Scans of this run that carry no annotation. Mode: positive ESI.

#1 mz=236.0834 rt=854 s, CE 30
strong (>30%): 236.0831
medium (5-30%): 92.0079 92.0122 111.0815 215.2415
weak (<5%): 56.0652

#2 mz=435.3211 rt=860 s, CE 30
strong (>30%): 51.2873 56.4786 60.5170 83.2694 90.8774 187.7256

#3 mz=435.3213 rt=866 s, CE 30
strong (>30%): 53.0926 55.7445 92.0100 112.2240 153.5230 157.3564 186.9365 202.3612 383.9371

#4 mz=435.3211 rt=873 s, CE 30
strong (>30%): 55.6923 75.5303 76.1116 78.8943 101.7124 112.5805 117.5324 243.5581

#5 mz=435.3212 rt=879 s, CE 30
strong (>30%): 82.0429 156.8260 167.1310 259.0400 342.9251

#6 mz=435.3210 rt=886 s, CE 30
strong (>30%): 58.0211 88.9367 90.0759 92.0122 99.1160 104.0034 395.3322

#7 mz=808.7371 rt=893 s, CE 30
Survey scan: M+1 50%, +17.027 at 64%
strong (>30%): 78.9166 91.1076 92.0083 121.0818 138.1621 184.0743

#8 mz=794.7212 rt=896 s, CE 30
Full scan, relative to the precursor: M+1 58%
strong (>30%): 92.0121 173.0940 389.0604 429.0854 618.9016 673.6026 708.7272
medium (5-30%): 69.0696 165.7946 293.3606

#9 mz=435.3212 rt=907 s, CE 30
strong (>30%): 63.9667 70.8911 85.0999 85.8732 92.0100 301.1508 386.3664

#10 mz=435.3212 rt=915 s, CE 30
strong (>30%): 92.0090 120.0722 149.0230 154.9194

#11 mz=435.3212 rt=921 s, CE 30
strong (>30%): 70.9990 89.0407 92.0107 140.9196 141.0795 259.1381 296.9859 342.0772 386.7417

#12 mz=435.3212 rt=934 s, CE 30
strong (>30%): 92.0092
medium (5-30%): 56.9087 73.0098 298.3554 329.9241 355.8547 378.4529

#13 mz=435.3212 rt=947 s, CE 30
strong (>30%): 64.0106 90.0904 92.0101 112.8404 128.0977 267.9342 291.9549 301.3242 314.2959 387.4434

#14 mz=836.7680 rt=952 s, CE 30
strong (>30%): 72.9518 205.7829 362.1115 440.4638 479.0029

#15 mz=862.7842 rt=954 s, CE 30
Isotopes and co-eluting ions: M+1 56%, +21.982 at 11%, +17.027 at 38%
strong (>30%): 61.9875 81.0693 92.0109 278.9601 482.8977

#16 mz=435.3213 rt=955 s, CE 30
strong (>30%): 53.8684 58.1988 64.2156 78.7274 92.0100 106.2120 130.0760 147.3303 341.4601 355.9053

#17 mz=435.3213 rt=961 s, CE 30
strong (>30%): 61.2564 66.2837 75.5508 95.3661 123.8852 147.3756 206.6586 250.1188 284.7579

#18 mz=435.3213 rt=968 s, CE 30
strong (>30%): 53.6060 55.4364 60.5891 65.6300 66.2370 90.6087 92.0116 143.6835 215.3537 407.4616

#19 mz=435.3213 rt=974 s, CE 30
strong (>30%): 57.5243 58.7817 65.4779 92.0104 103.8518 107.0395 152.7322 171.6284 184.7714 217.6848

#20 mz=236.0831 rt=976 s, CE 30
strong (>30%): 236.0831
medium (5-30%): 78.9011 99.0964 143.9993

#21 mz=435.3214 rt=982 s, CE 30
strong (>30%): 54.0233 63.9337 68.9304 92.0073 117.9682 141.9783 290.8034

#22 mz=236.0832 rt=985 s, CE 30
strong (>30%): 236.0834
medium (5-30%): 51.0294 68.8816 84.0720 201.0949

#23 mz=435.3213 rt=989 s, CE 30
strong (>30%): 83.0186 86.9840 99.0725 101.0778 106.9539 232.7395 283.9996

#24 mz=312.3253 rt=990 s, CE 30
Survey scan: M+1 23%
strong (>30%): 312.3246
weak (<5%): 71.0510 85.9126 119.8577 144.1895 153.0924

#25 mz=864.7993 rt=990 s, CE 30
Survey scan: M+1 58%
strong (>30%): 76.0046 103.1410 344.1572 521.1405 529.0403

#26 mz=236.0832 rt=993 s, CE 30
strong (>30%): 236.0833
medium (5-30%): 57.7897 76.8111 81.3121 92.0114 101.9541 112.3080 113.5039 178.4270

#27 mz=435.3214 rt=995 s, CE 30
strong (>30%): 56.0489 57.6145 66.6481 79.4767 100.3142 100.3735 121.2535 149.0229 235.3717 342.1912

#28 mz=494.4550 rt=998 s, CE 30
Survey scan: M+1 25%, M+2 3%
strong (>30%): 102.1275 103.1313
medium (5-30%): 54.9913 83.1075 92.0083 95.8807 132.0343 265.0263

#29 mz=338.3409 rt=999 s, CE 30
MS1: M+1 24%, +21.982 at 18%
strong (>30%): 50.0335 57.0700 69.0696 83.0855 97.1007 107.1471 109.1010 137.9480 321.3110 338.3431

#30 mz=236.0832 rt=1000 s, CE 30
strong (>30%): 236.0836
weak (<5%): 66.9814 85.9348 87.9310

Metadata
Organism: Mus musculus
Acquired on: Thermo Q Exactive Orbitrap
Strain: 3T3-L1
Cobalamin: 500 nM
Treatment: iso-FA 16:0[D7] tracer
Material: differentiated adipocytes (cultured cells)
Time: 96 h
Dose: 100 uM
Genotype: Bckdha knockout
Project: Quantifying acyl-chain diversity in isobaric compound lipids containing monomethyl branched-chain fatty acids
